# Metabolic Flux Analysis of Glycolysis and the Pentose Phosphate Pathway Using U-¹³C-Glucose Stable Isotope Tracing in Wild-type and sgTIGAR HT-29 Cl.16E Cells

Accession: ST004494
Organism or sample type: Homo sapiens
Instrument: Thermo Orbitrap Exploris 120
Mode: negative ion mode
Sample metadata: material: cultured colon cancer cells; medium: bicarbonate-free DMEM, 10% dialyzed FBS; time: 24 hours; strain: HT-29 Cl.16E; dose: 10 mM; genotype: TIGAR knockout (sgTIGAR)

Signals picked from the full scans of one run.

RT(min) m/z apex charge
5.59 578.1190 2.5e5 -
5.59 653.5952 2.4e5 2
5.59 692.0780 2.3e5 -
5.59 962.1517 2.3e5 -
5.59 579.1220 2.3e5 -
5.59 308.5537 2.2e5 -
5.59 718.0400 2.2e5 -
5.60 310.5604 1.2e6 -
5.60 201.0710 1.0e6 1
5.60 640.0961 8.1e5 -
5.60 700.1052 5.9e5 -
5.60 290.0653 3.1e5 -
5.60 305.5436 2.7e5 -
5.60 651.0885 2.2e5 2
5.60 78.9590 1.1e6 -
5.60 92.0345 6.3e5 -
5.60 639.5950 4.3e5 -
5.60 748.0951 2.8e5 -
5.60 649.5825 2.4e5 2
5.60 724.1068 2.4e5 -
5.60 305.0419 2.0e5 -
5.61 172.0008 1.6e6 -
5.61 196.8949 1.0e6 -
5.61 134.8947 8.9e5 -
5.61 111.0088 7.6e5 -
5.61 113.0155 4.5e5 -
5.61 663.0821 3.7e5 -
5.61 114.0188 3.6e5 -
5.61 664.0856 3.4e5 -
5.61 386.9650 3.4e5 -
5.61 178.8843 3.3e5 -
5.61 180.9000 3.2e5 -
5.61 104.0345 3.1e5 -
5.61 349.9033 3.0e5 -
5.61 179.8921 2.8e5 -
5.61 725.1100 2.3e5 -
5.61 196.0365 1.4e6 -
5.61 116.0256 5.2e5 -
5.61 105.0378 5.1e5 -
5.61 408.0010 4.1e5 -
